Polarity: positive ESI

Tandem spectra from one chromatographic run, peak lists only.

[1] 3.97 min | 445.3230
79.0581 ... 23
81.0740 ... 21
91.0590 ... 62
93.0738 ... 71
95.0892 ... 35
105.0737 ... 100
107.0889 ... 30
119.0910 ... 46
121.1079 ... 27
129.0737 ... 23
131.0922 ... 55
133.1066 ... 37
141.0758 ... 20
143.0906 ... 53
145.1073 ... 70
147.1234 ... 19
155.0920 ... 20
157.1077 ... 40
158.1151 ... 20
159.1234 ... 24
167.0916 ... 30
169.1072 ... 34
183.1206 ... 43
195.1250 ... 28
197.1406 ... 23
209.1381 ... 43
223.1558 ... 20
237.1708 ... 22

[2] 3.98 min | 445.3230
79.0592 ... 35
91.0586 ... 60
93.0742 ... 38
95.0897 ... 32
105.0735 ... 92
107.0912 ... 29
117.0747 ... 42
119.0923 ... 43
129.0747 ... 42
131.0900 ... 45
133.1083 ... 49
135.1229 ... 23
142.0832 ... 24
143.0897 ... 58
145.1064 ... 100
155.0909 ... 43
157.1105 ... 49
159.1228 ... 33
171.1233 ... 30
181.1070 ... 33
183.1229 ... 53
185.1406 ... 31
195.1206 ... 57
197.1395 ... 39
207.1203 ... 25
209.1399 ... 23
211.1548 ... 29
237.1703 ... 29

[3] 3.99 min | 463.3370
91.0591 ... 72
93.0739 ... 60
95.0884 ... 65
105.0736 ... 85
107.0910 ... 52
117.0760 ... 31
119.0905 ... 84
121.1078 ... 38
131.0903 ... 73
133.1063 ... 48
143.0924 ... 100
145.1084 ... 60
147.1215 ... 52
155.0903 ... 37
156.0987 ... 34
157.1100 ... 49
159.1231 ... 40
169.1083 ... 54
171.1212 ... 65
181.1091 ... 39
183.1216 ... 70
185.1411 ... 49
195.1256 ... 51
197.1366 ... 37
199.1542 ... 46
223.1558 ... 34
239.1833 ... 42
347.8326 ... 32

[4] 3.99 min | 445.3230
79.0596 ... 29
81.0712 ... 24
91.0596 ... 77
93.0734 ... 77
95.0905 ... 34
105.0752 ... 100
107.0893 ... 48
117.0740 ... 29
119.0908 ... 78
131.0905 ... 97
133.1045 ... 51
143.0913 ... 77
145.1063 ... 69
147.1210 ... 29
155.0908 ... 31
157.1052 ... 38
159.1243 ... 50
167.0898 ... 25
169.1058 ... 30
171.1227 ... 29
181.1075 ... 27
183.1216 ... 40
185.1367 ... 30
195.1208 ... 40
197.1395 ... 37
199.1538 ... 27
209.1396 ... 26
211.1557 ... 35

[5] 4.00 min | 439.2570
91.0578 ... 5
107.0510 ... 5
146.1037 ... 6
148.0559 ... 5
149.0271 ... 18
162.0959 ... 5
163.0838 ... 14
195.1134 ... 7
205.0941 ... 15
206.0953 ... 8
208.0729 ... 7
231.1442 ... 12
241.0977 ... 6
245.1618 ... 11
250.1216 ... 5
257.1409 ... 6
259.1039 ... 82
259.1483 ... 5
259.1664 ... 10
260.1042 ... 7
297.1189 ... 7
314.2037 ... 9
315.2078 ... 12
327.2033 ... 11
328.2036 ... 8
347.8246 ... 9
377.2309 ... 7
439.2557 ... 100

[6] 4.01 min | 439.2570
124.0003 ... 12
133.1081 ... 3
147.0476 ... 11
161.0822 ... 5
161.1060 ... 4
163.0838 ... 10
203.1168 ... 4
205.0912 ... 6
211.0338 ... 5
221.1908 ... 7
231.1493 ... 24
249.1619 ... 4
254.1098 ... 5
259.1028 ... 86
259.1412 ... 14
260.1060 ... 6
268.9257 ... 11
277.9958 ... 4
278.0175 ... 4
286.1786 ... 11
294.1077 ... 5
299.2035 ... 7
328.2080 ... 6
347.8256 ... 7
353.1874 ... 7
359.8304 ... 4
408.2856 ... 4
439.2573 ... 100

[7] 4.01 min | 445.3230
91.0594 ... 100
93.0733 ... 76
95.0894 ... 44
105.0755 ... 99
107.0897 ... 41
117.0751 ... 40
119.0920 ... 62
120.0954 ... 23
121.1078 ... 31
129.0765 ... 33
130.0833 ... 24
131.0902 ... 45
133.1075 ... 41
143.0918 ... 79
145.1064 ... 59
146.1113 ... 26
155.0932 ... 32
157.1078 ... 68
159.1232 ... 32
169.1077 ... 41
171.1240 ... 37
183.1236 ... 54
185.1412 ... 24
195.1229 ... 68
197.1409 ... 33
209.1343 ... 31
223.1493 ... 27
249.1720 ... 25

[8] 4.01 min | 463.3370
79.0589 ... 21
91.0591 ... 26
93.0758 ... 46
95.0910 ... 33
105.0743 ... 100
107.0920 ... 21
117.0770 ... 21
119.0920 ... 44
121.1069 ... 18
129.0760 ... 37
131.0911 ... 52
133.1061 ... 43
143.0919 ... 43
145.1080 ... 65
147.1249 ... 24
157.1079 ... 52
159.1234 ... 26
169.1060 ... 29
171.1216 ... 37
173.1368 ... 19
183.1242 ... 35
185.1396 ... 37
195.1218 ... 32
197.1408 ... 35
209.1414 ... 25
211.1535 ... 20
213.1709 ... 23
223.1547 ... 19

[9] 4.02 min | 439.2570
107.0433 ... 5
121.0642 ... 3
135.0827 ... 4
150.0695 ... 4
163.0813 ... 7
164.0475 ... 4
178.1020 ... 5
180.9917 ... 3
182.0765 ... 7
188.0993 ... 5
205.0916 ... 13
213.0962 ... 5
231.1503 ... 9
232.1534 ... 5
245.1521 ... 5
245.1664 ... 7
258.1581 ... 8
259.1051 ... 100
260.1050 ... 10
260.1465 ... 5
313.1750 ... 4
314.2083 ... 5
327.2062 ... 4
328.2028 ... 6
330.8084 ... 4
362.0948 ... 5
364.0875 ... 4
439.2534 ... 40

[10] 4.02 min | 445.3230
79.0563 ... 24
81.0742 ... 28
91.0594 ... 76
93.0739 ... 77
95.0911 ... 46
105.0751 ... 100
107.0894 ... 37
117.0751 ... 40
119.0908 ... 52
129.0734 ... 27
131.0889 ... 54
133.1075 ... 28
142.0838 ... 24
143.0921 ... 43
145.1071 ... 72
157.1074 ... 55
159.1217 ... 39
167.0914 ... 25
171.1235 ... 56
173.1373 ... 24
183.1246 ... 41
185.1395 ... 52
195.1221 ... 36
207.1208 ... 25
223.1556 ... 29
237.1302 ... 25
249.1744 ... 30
251.1868 ... 28

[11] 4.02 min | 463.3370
81.0724 ... 31
91.0585 ... 95
93.0760 ... 53
95.0884 ... 43
105.0754 ... 79
107.0895 ... 40
119.0902 ... 70
121.1060 ... 33
133.1071 ... 58
141.0795 ... 24
143.0906 ... 54
145.1062 ... 100
147.1211 ... 29
155.0899 ... 27
156.0997 ... 24
157.1074 ... 58
159.1254 ... 68
171.1250 ... 47
183.1255 ... 57
185.1373 ... 49
195.1266 ... 31
197.1389 ... 56
199.1514 ... 27
209.1384 ... 34
210.1437 ... 25
211.1568 ... 35
221.1385 ... 24
223.1519 ... 34

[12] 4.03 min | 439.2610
109.0306 ... 4
149.0637 ... 4
149.0732 ... 3
153.0772 ... 4
175.0721 ... 3
177.0966 ... 11
178.0992 ... 8
183.0088 ... 3
192.0583 ... 5
200.0215 ... 5
205.0914 ... 6
206.0887 ... 4
207.1616 ... 4
217.1002 ... 6
219.1067 ... 4
231.1434 ... 4
241.0903 ... 4
245.1618 ... 6
259.1021 ... 80
259.1385 ... 15
260.1051 ... 9
261.1150 ... 4
314.2007 ... 3
327.2057 ... 17
328.2028 ... 10
431.9037 ... 11
434.9222 ... 4
439.2563 ... 100

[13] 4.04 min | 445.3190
91.0584 ... 58
93.0739 ... 70
95.0912 ... 29
105.0747 ... 100
107.0902 ... 28
119.0909 ... 33
121.1075 ... 23
128.0665 ... 24
130.0862 ... 23
131.0904 ... 60
133.1054 ... 56
141.0717 ... 23
143.0900 ... 36
145.1062 ... 81
147.1231 ... 23
156.0962 ... 21
157.1086 ... 43
159.1273 ... 21
169.1059 ... 43
171.1221 ... 30
181.1072 ... 33
183.1255 ... 50
185.1377 ... 21
195.1246 ... 57
197.1372 ... 30
207.1243 ... 35
209.1410 ... 48
211.1581 ... 30

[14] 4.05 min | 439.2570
136.0444 ... 5
137.0632 ... 5
149.0580 ... 14
157.1127 ... 6
163.0417 ... 5
163.0795 ... 16
167.9624 ... 5
171.9675 ... 5
178.1243 ... 10
206.0974 ... 16
211.2436 ... 6
231.1574 ... 13
232.1529 ... 6
239.0028 ... 5
246.1151 ... 9
246.1660 ... 5
257.1619 ... 8
259.0994 ... 85
259.1338 ... 10
259.1685 ... 10
260.1120 ... 6
261.1489 ... 5
304.1130 ... 7
316.1980 ... 8
327.1973 ... 9
329.8382 ... 6
376.0686 ... 7
439.2555 ... 100

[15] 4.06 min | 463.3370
81.0734 ... 29
91.0591 ... 53
93.0737 ... 49
95.0892 ... 29
105.0745 ... 45
107.0918 ... 45
117.0756 ... 36
119.0908 ... 61
121.1076 ... 23
131.0917 ... 55
133.1065 ... 45
135.1191 ... 27
142.0819 ... 22
143.0868 ... 34
145.1060 ... 100
147.1240 ... 35
157.1051 ... 34
159.1206 ... 50
169.1098 ... 52
171.1230 ... 46
183.1228 ... 59
185.1373 ... 30
195.1208 ... 21
197.1436 ... 24
199.1543 ... 42
223.1550 ... 21
237.1746 ... 21
347.8226 ... 20

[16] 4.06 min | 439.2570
105.0389 ... 9
121.0639 ... 5
130.0776 ... 5
131.0883 ... 9
160.0208 ... 5
164.0851 ... 11
179.1042 ... 5
192.1083 ... 5
196.0547 ... 12
199.1891 ... 6
205.0904 ... 12
211.0987 ... 5
231.1032 ... 5
248.0067 ... 5
259.1024 ... 100
259.1300 ... 16
260.1001 ... 5
262.2696 ... 5
298.2801 ... 5
299.2169 ... 6
303.0971 ... 21
309.1568 ... 6
309.1781 ... 6
315.2024 ... 5
318.8647 ... 8
327.2101 ... 8
422.0999 ... 10
439.2550 ... 63

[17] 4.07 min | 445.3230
79.0576 ... 27
91.0583 ... 51
93.0730 ... 61
95.0896 ... 43
105.0748 ... 100
107.0893 ... 39
109.1043 ... 24
117.0746 ... 35
119.0891 ... 36
129.0756 ... 34
131.0907 ... 37
133.1058 ... 53
141.0754 ... 36
143.0914 ... 54
145.1072 ... 96
157.1076 ... 37
159.1224 ... 32
167.0926 ... 24
169.1074 ... 29
171.1224 ... 42
181.1064 ... 29
183.1223 ... 48
195.1213 ... 35
196.1295 ... 25
197.1409 ... 39
237.1719 ... 32
249.1693 ... 32
251.1834 ... 26

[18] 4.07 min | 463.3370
91.0581 ... 98
93.0737 ... 69
95.0904 ... 47
105.0750 ... 100
107.0919 ... 45
109.1066 ... 36
117.0740 ... 37
119.0899 ... 87
129.0769 ... 35
131.0916 ... 70
133.1063 ... 55
141.0752 ... 38
143.0914 ... 77
145.1055 ... 51
147.1214 ... 43
155.0903 ... 43
157.1067 ... 84
159.1201 ... 41
169.1079 ... 65
171.1219 ... 59
181.1061 ... 52
183.1243 ... 72
185.1386 ... 42
195.1251 ... 54
199.1573 ... 43
211.1541 ... 39
237.1739 ... 31
347.8340 ... 37

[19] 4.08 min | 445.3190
77.0413 ... 27
91.0579 ... 56
93.0745 ... 62
95.0908 ... 31
105.0738 ... 100
119.0904 ... 81
129.0757 ... 29
131.0897 ... 77
133.1076 ... 38
143.0873 ... 48
144.0924 ... 27
145.1061 ... 88
155.0914 ... 34
157.1082 ... 47
159.1215 ... 28
169.1046 ... 34
170.1129 ... 25
171.1231 ... 42
181.1089 ... 28
182.1117 ... 25
183.1240 ... 42
184.1232 ... 24
185.1395 ... 26
195.1216 ... 44
197.1390 ... 25
198.1238 ... 23
209.1423 ... 26
211.1531 ... 26

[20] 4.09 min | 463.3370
81.0749 ... 23
91.0587 ... 79
93.0739 ... 72
95.0898 ... 56
105.0752 ... 100
107.0889 ... 49
109.1052 ... 25
117.0730 ... 46
119.0892 ... 75
129.0721 ... 37
131.0893 ... 53
133.1080 ... 41
143.0921 ... 63
145.1078 ... 90
147.1191 ... 46
155.0893 ... 23
157.1072 ... 35
159.1236 ... 42
169.1064 ... 33
171.1233 ... 30
181.1089 ... 27
183.1276 ... 29
195.1230 ... 39
197.1382 ... 52
199.1563 ... 23
209.1424 ... 28
225.1746 ... 23
347.8308 ... 26

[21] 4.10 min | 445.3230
77.0437 ... 26
81.0737 ... 32
91.0588 ... 67
93.0741 ... 94
95.0886 ... 54
105.0751 ... 80
107.0893 ... 27
117.0738 ... 40
119.0902 ... 44
128.0649 ... 40
129.0731 ... 37
131.0893 ... 77
133.1042 ... 28
143.0927 ... 78
145.1069 ... 100
155.0933 ... 30
157.1069 ... 47
159.1240 ... 44
167.0934 ... 34
169.1046 ... 42
171.1217 ... 27
182.1148 ... 28
183.1199 ... 29
185.1381 ... 54
195.1160 ... 25
209.1387 ... 43
225.1702 ... 26
237.1732 ... 30

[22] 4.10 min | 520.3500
91.0639 ... 1
137.0744 ... 34
138.0791 ... 3
147.0596 ... 2
148.0618 ... 1
152.0370 ... 1
153.0207 ... 2
184.0817 ... 2
194.0475 ... 2
219.9926 ... 2
248.1117 ... 2
266.1129 ... 3
277.2330 ... 2
290.1262 ... 7
291.1435 ... 2
308.1294 ... 12
309.1254 ... 2
334.1856 ... 2
376.2476 ... 1
378.2737 ... 3
388.2509 ... 1
395.4393 ... 2
406.2754 ... 3
423.3160 ... 2
425.8071 ... 2
427.7911 ... 2
502.3306 ... 2
520.3526 ... 100

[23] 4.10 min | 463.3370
91.0582 ... 74
93.0744 ... 59
95.0909 ... 67
105.0745 ... 73
107.0899 ... 46
109.1070 ... 40
117.0744 ... 43
119.0909 ... 67
129.0745 ... 45
131.0911 ... 37
133.1063 ... 72
143.0941 ... 57
145.1083 ... 100
147.1216 ... 28
157.1056 ... 52
159.1241 ... 59
169.1063 ... 43
171.1219 ... 58
173.1368 ... 32
181.1083 ... 36
183.1231 ... 57
185.1398 ... 62
193.1066 ... 27
195.1248 ... 53
197.1401 ... 50
209.1396 ... 42
213.1669 ... 39
225.1699 ... 31

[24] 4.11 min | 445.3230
91.0582 ... 100
93.0746 ... 64
95.0890 ... 49
105.0738 ... 61
107.0887 ... 47
117.0762 ... 31
119.0907 ... 71
129.0754 ... 28
131.0900 ... 69
133.1059 ... 38
143.0911 ... 91
145.1073 ... 83
147.1196 ... 28
155.0919 ... 60
157.1046 ... 30
159.1206 ... 41
169.1045 ... 57
171.1243 ... 49
183.1262 ... 47
195.1241 ... 48
205.1085 ... 42
206.1092 ... 28
207.1182 ... 37
209.1417 ... 35
211.1529 ... 36
221.1360 ... 32
223.1484 ... 28
249.1685 ... 37

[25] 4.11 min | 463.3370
81.0736 ... 48
91.0592 ... 51
93.0731 ... 84
95.0908 ... 62
105.0750 ... 71
107.0907 ... 56
117.0760 ... 34
119.0909 ... 76
129.0747 ... 58
131.0925 ... 77
133.1059 ... 77
143.0932 ... 64
145.1067 ... 69
147.1218 ... 42
155.0934 ... 36
156.0944 ... 46
157.1087 ... 46
169.1073 ... 60
171.1234 ... 100
181.1069 ... 37
183.1253 ... 81
185.1401 ... 75
195.1258 ... 55
197.1400 ... 35
199.1541 ... 45
209.1402 ... 33
211.1536 ... 51
223.1566 ... 42

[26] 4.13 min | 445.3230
91.0582 ... 50
93.0741 ... 83
95.0909 ... 35
105.0746 ... 100
107.0906 ... 48
117.0766 ... 33
119.0900 ... 37
121.1065 ... 25
129.0756 ... 29
131.0916 ... 64
133.1069 ... 47
141.0764 ... 25
143.0899 ... 43
145.1045 ... 53
155.0916 ... 65
156.0961 ... 28
157.1074 ... 57
159.1227 ... 52
169.1052 ... 52
171.1228 ... 30
181.1094 ... 41
183.1226 ... 47
195.1228 ... 58
197.1369 ... 30
207.1211 ... 34
219.1223 ... 33
223.1530 ... 37
235.1543 ... 43

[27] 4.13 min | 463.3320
79.0585 ... 59
91.0582 ... 52
93.0739 ... 51
95.0900 ... 38
105.0751 ... 100
107.0905 ... 45
117.0743 ... 38
119.0906 ... 62
121.1047 ... 47
131.0936 ... 59
133.1074 ... 33
143.0899 ... 52
145.1066 ... 90
147.1196 ... 34
155.0895 ... 47
156.0983 ... 29
157.1071 ... 57
159.1220 ... 38
169.1080 ... 41
171.1227 ... 74
173.1393 ... 43
181.1062 ... 48
183.1212 ... 62
185.1400 ... 68
195.1221 ... 33
197.1399 ... 37
211.1543 ... 34
223.1525 ... 39

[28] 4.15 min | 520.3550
91.0574 ... 2
137.0730 ... 41
143.0745 ... 1
147.0583 ... 2
182.0983 ... 1
186.0876 ... 1
192.0590 ... 2
194.0493 ... 2
248.1082 ... 2
249.1013 ... 1
266.1172 ... 2
290.1255 ... 4
291.1242 ... 3
308.1293 ... 14
308.2308 ... 1
309.1335 ... 5
326.3378 ... 1
332.2642 ... 2
378.2705 ... 2
379.2931 ... 2
406.2644 ... 4
407.2692 ... 3
424.2888 ... 2
425.8049 ... 1
428.4352 ... 1
458.3621 ... 4
502.3344 ... 3
520.3500 ... 100

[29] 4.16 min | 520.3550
81.0713 ... 2
86.1039 ... 2
91.0597 ... 2
129.0819 ... 2
131.0914 ... 1
137.0743 ... 48
143.0921 ... 2
147.0595 ... 3
193.0323 ... 2
194.0512 ... 2
215.0367 ... 3
249.0947 ... 6
290.1141 ... 2
308.1324 ... 11
309.1502 ... 2
353.1390 ... 2
378.1197 ... 1
378.2716 ... 9
405.2831 ... 2
406.2676 ... 9
411.3890 ... 1
425.8242 ... 2
454.2620 ... 1
461.3740 ... 2
478.3537 ... 2
484.3203 ... 2
503.3320 ... 3
520.3506 ... 100

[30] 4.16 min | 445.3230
79.0594 ... 34
81.0744 ... 26
91.0582 ... 82
93.0733 ... 51
95.0912 ... 38
105.0741 ... 100
107.0888 ... 68
117.0737 ... 52
119.0887 ... 67
128.0658 ... 28
131.0910 ... 63
133.1067 ... 46
142.0856 ... 24
143.0892 ... 86
145.1071 ... 99
155.0911 ... 38
157.1073 ... 44
159.1223 ... 69
169.1068 ... 45
171.1213 ... 29
181.1109 ... 64
183.1238 ... 63
185.1392 ... 55
195.1223 ... 52
207.1232 ... 35
221.1401 ... 28
235.1586 ... 25
248.1599 ... 26

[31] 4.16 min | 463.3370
91.0575 ... 81
93.0742 ... 55
95.0912 ... 29
105.0743 ... 94
107.0907 ... 36
117.0760 ... 32
119.0902 ... 54
129.0746 ... 28
131.0902 ... 40
133.1080 ... 62
143.0921 ... 68
145.1065 ... 100
155.0902 ... 39
157.1086 ... 55
159.1210 ... 61
161.1360 ... 29
169.1096 ... 50
171.1234 ... 56
173.1362 ... 37
181.1079 ... 36
183.1259 ... 56
184.1307 ... 29
185.1402 ... 49
195.1229 ... 47
197.1388 ... 51
209.1380 ... 38
211.1544 ... 30
225.1697 ... 37

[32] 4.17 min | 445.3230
91.0595 ... 68
93.0771 ... 81
105.0754 ... 84
107.0887 ... 46
117.0765 ... 53
119.0915 ... 80
121.1079 ... 33
129.0756 ... 35
131.0906 ... 70
133.1057 ... 84
143.0910 ... 60
145.1080 ... 100
147.1245 ... 29
155.0959 ... 32
157.1067 ... 47
159.1238 ... 61
167.0913 ... 30
169.1051 ... 54
171.1227 ... 46
173.1372 ... 28
183.1250 ... 77
185.1422 ... 35
195.1221 ... 49
197.1419 ... 41
199.1554 ... 33
209.1392 ... 35
223.1552 ... 35
235.1541 ... 28

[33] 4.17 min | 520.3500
86.1197 ... 2
90.0594 ... 3
126.0877 ... 1
127.0797 ... 2
128.0721 ... 2
131.0814 ... 7
137.0733 ... 35
138.0756 ... 6
141.0849 ... 1
145.0621 ... 2
146.0684 ... 1
147.0602 ... 3
190.0450 ... 5
215.9824 ... 2
248.1090 ... 3
266.1195 ... 3
287.2056 ... 3
290.1210 ... 5
291.1139 ... 2
308.1346 ... 10
309.1455 ... 5
329.1618 ... 2
392.7829 ... 1
406.2701 ... 6
407.2732 ... 1
443.8219 ... 3
502.3163 ... 1
520.3525 ... 100

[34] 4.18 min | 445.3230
91.0583 ... 72
93.0746 ... 37
95.0899 ... 44
105.0737 ... 64
107.0891 ... 40
117.0732 ... 28
119.0885 ... 57
121.1067 ... 30
129.0760 ... 45
131.0903 ... 35
133.1066 ... 43
142.0810 ... 31
143.0909 ... 72
145.1070 ... 100
147.1219 ... 26
155.0895 ... 38
169.1064 ... 35
171.1223 ... 28
183.1234 ... 59
185.1401 ... 31
193.1081 ... 27
195.1250 ... 30
197.1406 ... 37
207.1274 ... 34
209.1398 ... 34
221.1412 ... 45
223.1554 ... 25
235.1578 ... 26

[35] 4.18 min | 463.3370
91.0600 ... 56
93.0744 ... 52
95.0904 ... 72
105.0733 ... 100
107.0896 ... 45
113.0610 ... 30
119.0889 ... 92
121.1052 ... 31
129.0751 ... 41
131.0903 ... 38
133.1065 ... 58
143.0933 ... 27
145.1060 ... 100
147.1216 ... 33
155.0937 ... 53
157.1063 ... 46
159.1248 ... 75
169.1060 ... 42
170.1102 ... 33
171.1226 ... 44
183.1223 ... 59
184.1263 ... 32
185.1388 ... 65
195.1282 ... 29
197.1391 ... 42
209.1394 ... 34
225.1722 ... 41
307.2528 ... 27

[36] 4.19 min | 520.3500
79.0600 ... 2
107.0891 ... 1
125.0617 ... 2
137.0738 ... 60
138.0804 ... 2
147.0632 ... 1
152.0390 ... 5
171.1123 ... 3
194.0451 ... 1
222.1017 ... 2
248.1051 ... 3
266.1243 ... 1
290.1100 ... 2
290.1239 ... 10
293.0433 ... 1
308.1347 ... 9
309.1324 ... 2
347.1892 ... 3
378.2733 ... 7
379.2780 ... 3
405.2125 ... 4
406.2695 ... 5
407.2702 ... 2
407.8041 ... 3
484.3147 ... 1
485.3336 ... 1
504.3459 ... 2
520.3504 ... 100

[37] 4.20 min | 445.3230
91.0580 ... 64
93.0746 ... 62
95.0904 ... 35
105.0735 ... 93
107.0898 ... 59
117.0750 ... 39
119.0921 ... 59
128.0673 ... 38
131.0908 ... 100
133.1059 ... 50
135.1195 ... 42
142.0865 ... 30
143.0914 ... 62
145.1095 ... 89
155.0907 ... 71
157.1088 ... 39
159.1218 ... 39
169.1058 ... 39
181.1033 ... 34
182.1167 ... 35
183.1241 ... 73
185.1375 ... 50
195.1229 ... 83
197.1414 ... 66
209.1401 ... 33
211.1542 ... 59
223.1606 ... 32
249.1752 ... 42

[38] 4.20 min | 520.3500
91.0599 ... 2
106.0778 ... 2
128.0694 ... 2
137.0728 ... 49
138.0712 ... 5
152.0419 ... 4
153.0142 ... 3
160.0855 ... 2
170.0602 ... 2
184.0788 ... 1
194.0450 ... 1
217.9222 ... 3
240.0309 ... 1
242.2421 ... 2
249.1064 ... 2
290.1215 ... 5
291.0262 ... 1
291.1288 ... 1
308.1307 ... 8
309.1375 ... 3
378.2658 ... 8
379.2664 ... 1
406.2745 ... 7
407.2677 ... 3
407.7575 ... 1
484.3364 ... 1
503.3234 ... 2
520.3487 ... 100

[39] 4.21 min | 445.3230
91.0581 ... 70
93.0741 ... 76
95.0905 ... 45
105.0746 ... 100
107.0891 ... 33
117.0742 ... 44
119.0888 ... 42
121.1072 ... 29
129.0728 ... 45
131.0902 ... 68
133.1079 ... 47
142.0823 ... 24
143.0893 ... 35
145.1075 ... 68
147.1222 ... 28
155.0918 ... 45
157.1066 ... 26
159.1228 ... 41
171.1220 ... 45
183.1248 ... 41
185.1416 ... 32
195.1220 ... 70
197.1418 ... 28
207.1255 ... 24
209.1395 ... 29
210.1409 ... 24
221.1349 ... 37
249.1681 ... 24

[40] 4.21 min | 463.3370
91.0580 ... 68
93.0752 ... 65
95.0912 ... 66
105.0746 ... 100
107.0896 ... 56
119.0901 ... 60
121.0708 ... 34
121.1090 ... 29
129.0744 ... 57
131.0899 ... 58
133.1033 ... 46
143.0921 ... 66
145.1075 ... 81
147.1231 ... 33
155.0912 ... 38
156.0970 ... 25
157.1078 ... 38
159.1208 ... 35
171.1226 ... 65
183.1235 ... 86
185.1384 ... 48
193.1065 ... 24
195.1235 ... 30
197.1410 ... 33
207.1256 ... 30
223.1579 ... 32
249.1654 ... 28
347.8317 ... 23

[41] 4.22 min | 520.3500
72.0877 ... 2
120.0497 ... 2
137.0733 ... 75
138.0796 ... 4
138.0993 ... 3
152.0379 ... 4
156.1206 ... 2
182.1224 ... 2
194.0517 ... 3
206.1140 ... 2
220.1697 ... 5
248.1100 ... 5
249.0935 ... 2
266.1183 ... 3
290.1221 ... 4
308.1318 ... 5
309.1317 ... 2
378.2691 ... 6
379.2719 ... 2
405.2096 ... 2
406.2657 ... 9
407.7970 ... 2
484.3303 ... 2
520.3528 ... 100

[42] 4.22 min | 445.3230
79.0574 ... 32
81.0737 ... 27
91.0577 ... 69
93.0742 ... 61
95.0897 ... 51
105.0747 ... 100
107.0913 ... 33
117.0744 ... 32
119.0901 ... 76
129.0730 ... 29
131.0913 ... 74
133.1055 ... 47
143.0906 ... 48
145.1094 ... 59
155.0898 ... 48
157.1055 ... 49
159.1224 ... 34
167.0923 ... 26
169.1060 ... 36
171.1236 ... 49
181.1084 ... 35
183.1227 ... 37
185.1371 ... 46
193.1104 ... 25
195.1246 ... 31
209.1381 ... 26
223.1577 ... 27
235.1546 ... 27

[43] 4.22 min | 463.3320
79.0563 ... 27
91.0582 ... 61
93.0743 ... 50
95.0897 ... 29
105.0740 ... 100
107.0906 ... 50
117.0722 ... 39
119.0921 ... 42
121.1070 ... 28
129.0730 ... 54
131.0901 ... 40
133.1056 ... 46
141.0714 ... 30
143.0909 ... 58
145.1072 ... 86
155.0930 ... 42
156.0989 ... 27
157.1083 ... 37
159.1227 ... 48
169.1037 ... 34
171.1263 ... 45
181.1060 ... 40
183.1245 ... 68
185.1403 ... 65
195.1219 ... 33
197.1402 ... 33
211.1573 ... 61
225.1714 ... 34

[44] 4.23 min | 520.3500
85.0479 ... 2
93.0737 ... 4
115.0554 ... 4
119.0927 ... 2
137.0732 ... 55
142.0699 ... 2
155.0927 ... 2
179.0855 ... 4
247.0813 ... 3
248.1065 ... 3
266.1182 ... 2
273.0326 ... 4
273.1321 ... 2
278.1750 ... 5
284.0585 ... 2
290.1255 ... 2
308.1219 ... 2
308.1356 ... 2
309.1461 ... 2
378.2766 ... 4
406.2649 ... 4
407.2732 ... 2
409.7879 ... 3
428.1535 ... 5
479.3505 ... 2
502.3262 ... 6
503.3453 ... 2
520.3522 ... 100

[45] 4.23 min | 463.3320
91.0584 ... 51
93.0737 ... 76
95.0894 ... 73
105.0746 ... 100
107.0900 ... 47
113.0636 ... 32
119.0897 ... 84
129.0772 ... 62
131.0891 ... 79
133.1069 ... 70
143.0903 ... 70
145.1068 ... 94
147.1239 ... 43
155.0939 ... 39
157.1094 ... 38
159.1232 ... 47
169.1064 ... 43
171.1223 ... 65
181.1061 ... 32
183.1231 ... 69
185.0993 ... 32
185.1384 ... 61
197.1384 ... 97
198.1469 ... 30
199.1530 ... 32
207.1221 ... 33
209.1395 ... 50
211.1532 ... 41

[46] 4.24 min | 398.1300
83.0904 ... 3
98.0141 ... 2
111.0047 ... 3
129.0744 ... 3
166.9809 ... 3
167.9592 ... 8
169.9783 ... 10
179.9863 ... 4
180.9920 ... 11
182.0044 ... 4
195.0111 ... 4
208.9920 ... 23
209.9970 ... 33
211.0075 ... 15
211.9997 ... 4
223.0076 ... 67
224.0121 ... 4
237.0245 ... 21
251.0391 ... 13
259.0943 ... 2
265.0952 ... 7
293.0878 ... 100
294.0901 ... 14
295.0818 ... 9
306.1203 ... 5
311.0959 ... 11
312.1001 ... 3
380.1264 ... 3

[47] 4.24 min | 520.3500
104.1115 ... 3
137.0736 ... 39
138.0710 ... 10
138.0802 ... 2
143.0871 ... 2
147.0519 ... 2
171.1059 ... 2
183.1090 ... 3
184.0801 ... 2
194.0493 ... 4
233.0116 ... 4
248.1124 ... 6
290.1172 ... 6
290.1447 ... 2
291.1254 ... 3
294.1007 ... 3
307.2935 ... 3
308.1216 ... 2
308.1389 ... 4
308.1989 ... 3
330.2841 ... 2
331.8386 ... 3
406.2662 ... 2
407.2798 ... 2
407.7953 ... 2
486.3663 ... 3
502.3441 ... 5
520.3528 ... 100

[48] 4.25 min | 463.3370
77.0421 ... 29
91.0572 ... 89
93.0745 ... 71
95.0899 ... 66
105.0732 ... 97
107.0905 ... 79
117.0709 ... 38
119.0906 ... 47
131.0896 ... 70
133.1071 ... 59
143.0909 ... 55
145.1080 ... 100
147.1225 ... 57
157.1052 ... 58
159.1201 ... 51
167.0917 ... 32
171.1225 ... 73
173.1398 ... 26
182.1141 ... 35
183.1230 ... 88
185.1387 ... 64
195.1237 ... 32
197.1403 ... 59
209.1384 ... 30
211.1556 ... 32
225.1686 ... 52
237.1718 ... 28
347.8295 ... 33

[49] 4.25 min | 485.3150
84.0484 ... 22
86.1007 ... 31
95.0886 ... 24
107.0876 ... 45
117.0810 ... 19
121.1071 ... 25
131.0918 ... 44
141.9825 ... 100
146.0691 ... 22
146.1078 ... 20
165.0876 ... 37
169.0629 ... 40
222.0098 ... 20
230.0791 ... 28
233.1342 ... 20
236.1113 ... 22
250.9449 ... 34
290.8745 ... 50
305.0861 ... 35
310.1655 ... 19
312.1337 ... 26
320.1034 ... 22
356.0038 ... 39
406.0803 ... 19
412.2890 ... 19
425.7980 ... 37
427.1339 ... 24
439.2184 ... 19

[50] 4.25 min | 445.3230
79.0596 ... 21
91.0585 ... 77
93.0739 ... 49
95.0908 ... 27
105.0749 ... 100
107.0906 ... 35
117.0743 ... 47
119.0914 ... 67
121.1055 ... 22
128.0664 ... 22
129.0742 ... 52
131.0901 ... 57
133.1069 ... 47
135.1234 ... 23
143.0920 ... 65
145.1068 ... 77
146.1077 ... 22
155.0904 ... 26
157.1075 ... 37
159.1213 ... 37
169.1064 ... 38
171.1228 ... 39
173.1360 ... 23
183.1243 ... 28
185.1396 ... 47
197.1376 ... 49
207.1223 ... 34
233.1412 ... 20

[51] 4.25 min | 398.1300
83.0904 ... 3
140.9739 ... 7
141.9833 ... 6
166.9800 ... 4
167.9637 ... 3
169.9755 ... 12
169.9856 ... 3
180.9912 ... 6
182.0026 ... 5
182.9956 ... 3
208.9899 ... 14
209.1206 ... 3
209.9992 ... 18
211.0051 ... 21
223.0060 ... 56
224.0111 ... 14
225.0035 ... 3
237.0237 ... 16
238.0311 ... 4
251.0387 ... 16
252.0456 ... 3
259.0972 ... 3
293.0870 ... 100
294.0883 ... 21
295.0859 ... 10
306.1268 ... 4
311.0988 ... 10
334.1125 ... 3
